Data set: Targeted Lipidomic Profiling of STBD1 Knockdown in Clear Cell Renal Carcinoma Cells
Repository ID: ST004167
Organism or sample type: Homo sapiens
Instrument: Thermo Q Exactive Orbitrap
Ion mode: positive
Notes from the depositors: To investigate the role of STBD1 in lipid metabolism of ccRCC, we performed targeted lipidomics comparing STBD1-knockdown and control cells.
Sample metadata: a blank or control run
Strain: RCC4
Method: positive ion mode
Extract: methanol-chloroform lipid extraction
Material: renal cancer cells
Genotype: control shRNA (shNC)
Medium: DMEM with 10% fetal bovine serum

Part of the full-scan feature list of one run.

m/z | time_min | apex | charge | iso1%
497.2791 | 6.56 | 7.8e4 | - | -
419.2344 | 6.56 | 7.5e4 | - | -
1400.7667 | 6.56 | 7.0e4 | - | -
604.4497 | 6.56 | 5.8e4 | - | -
664.4580 | 6.56 | 2.5e4 | - | -
729.5272 | 6.59 | 2.9e4 | - | -
728.5233 | 6.61 | 2.6e4 | - | -
414.4310 | 6.64 | 4.5e4 | - | -
717.5551 | 6.64 | 2.6e4 | - | -
777.5084 | 6.64 | 2.0e4 | - | -
520.5097 | 6.67 | 7.0e4 | 1 | 39
682.5626 | 6.67 | 4.9e4 | 1 | 43
1135.7119 | 6.67 | 4.2e4 | 1 | 58
635.4855 | 6.67 | 1.9e4 | - | -
862.6264 | 6.67 | 1.8e4 | - | -
1153.7227 | 6.70 | 2.8e5 | 1 | 65
1175.7046 | 6.70 | 1.6e5 | 1 | 71
1197.6870 | 6.70 | 7.9e4 | 1 | 65
700.5733 | 6.70 | 7.2e4 | 1 | 43
608.4661 | 6.70 | 4.9e4 | 1 | 44
538.5212 | 6.70 | 1.9e4 | - | -
538.5934 | 6.70 | 1.8e4 | - | -
581.3742 | 6.72 | 2.0e4 | - | -
803.5239 | 6.78 | 7.2e4 | 1 | 48
785.5130 | 6.78 | 2.9e4 | 1 | 50
442.3546 | 6.81 | 2.3e5 | 1 | 27
600.5573 | 6.81 | 1.4e5 | 1 | 43
622.5394 | 6.81 | 5.2e4 | 1 | 36
449.3609 | 6.81 | 3.8e4 | - | -
311.2580 | 6.81 | 3.3e4 | - | -
427.3788 | 6.81 | 2.1e4 | - | -
429.3736 | 6.81 | 2.0e4 | - | -
697.5262 | 6.83 | 9.9e4 | 1 | 42
614.5029 | 6.83 | 8.3e4 | 1 | 47
623.5043 | 6.83 | 4.1e4 | 1 | 38
765.5143 | 6.83 | 2.4e4 | - | -
1112.5965 | 6.86 | 1.1e5 | 1 | 77
566.4188 | 6.86 | 5.9e4 | 1 | 34
801.5997 | 6.86 | 5.8e4 | - | -
1182.6747 | 6.86 | 3.5e4 | 1 | 69
834.5952 | 6.86 | 3.3e4 | - | -
856.5766 | 6.86 | 2.6e4 | - | -
563.5495 | 6.89 | 4.3e4 | - | -
366.3734 | 6.89 | 3.0e4 | - | -
387.2894 | 6.89 | 2.6e4 | - | -
776.5801 | 6.89 | 2.1e4 | - | -
804.6110 | 6.89 | 1.8e4 | - | -
649.5197 | 6.92 | 7.1e4 | 1 | 47
778.5392 | 6.92 | 6.1e4 | 1 | 61
931.5307 | 6.92 | 2.9e4 | - | -
469.3289 | 6.92 | 2.5e4 | - | -
840.5751 | 6.92 | 1.8e4 | - | -
953.5136 | 6.94 | 2.9e4 | - | -
926.5766 | 6.94 | 2.7e4 | 1 | 59
909.5497 | 6.94 | 2.3e4 | - | -
279.0935 | 6.94 | 1.8e4 | - | -
615.4884 | 6.94 | 1.7e4 | - | -
1358.8181 | 6.97 | 8.0e4 | 1 | 68
1380.8010 | 6.97 | 5.2e4 | 1 | 62
304.2999 | 6.97 | 3.4e4 | - | -
750.5651 | 6.97 | 3.1e4 | - | -
536.1660 | 6.97 | 1.8e4 | - | -
368.3524 | 7.00 | 1.9e5 | 1 | 26
700.4889 | 7.00 | 1.1e5 | 1 | 46
640.5157 | 7.00 | 1.1e5 | 1 | 46
549.4884 | 7.00 | 6.2e4 | 1 | 31
497.5409 | 7.00 | 4.2e4 | 1 | 33
467.1025 | 7.00 | 2.6e4 | - | -
809.5180 | 7.00 | 2.3e4 | - | -
585.5934 | 7.00 | 2.1e4 | - | -
498.9018 | 7.00 | 1.9e4 | - | -
567.5829 | 7.02 | 2.1e5 | 1 | 38
429.0891 | 7.02 | 1.5e5 | 1 | 36
768.4766 | 7.02 | 4.1e4 | - | -
808.5146 | 7.02 | 2.2e4 | - | -
464.4466 | 7.05 | 3.5e5 | 1 | 48
723.5417 | 7.05 | 2.0e5 | 1 | 48
791.5290 | 7.05 | 5.3e4 | 1 | 27
860.6099 | 7.05 | 4.2e4 | 1 | 50
882.5910 | 7.05 | 2.2e4 | - | -
482.4571 | 7.08 | 1.4e5 | 1 | 42
1155.7382 | 7.08 | 7.9e4 | 1 | 55
804.5544 | 7.08 | 7.1e4 | - | -
1177.7196 | 7.08 | 4.5e4 | 1 | 75
854.5699 | 7.08 | 4.3e4 | 1 | 39
520.4134 | 7.08 | 3.7e4 | - | -
540.5358 | 7.08 | 3.5e4 | - | -
1199.6989 | 7.08 | 2.7e4 | - | -
702.5879 | 7.08 | 2.3e4 | - | -
599.5041 | 7.10 | 1.2e5 | 1 | 50
881.5152 | 7.10 | 4.9e4 | - | -
876.5610 | 7.10 | 4.8e4 | 1 | 54
903.4990 | 7.10 | 3.3e4 | - | -
473.2649 | 7.10 | 2.1e4 | - | -
575.5037 | 7.13 | 1.1e5 | - | -
801.5988 | 7.13 | 1.0e5 | 1 | 59
857.5155 | 7.13 | 4.3e4 | 1 | 56
684.4842 | 7.13 | 4.1e4 | 1 | 53
667.4570 | 7.13 | 2.4e4 | - | -
834.5288 | 7.16 | 3.9e4 | - | -
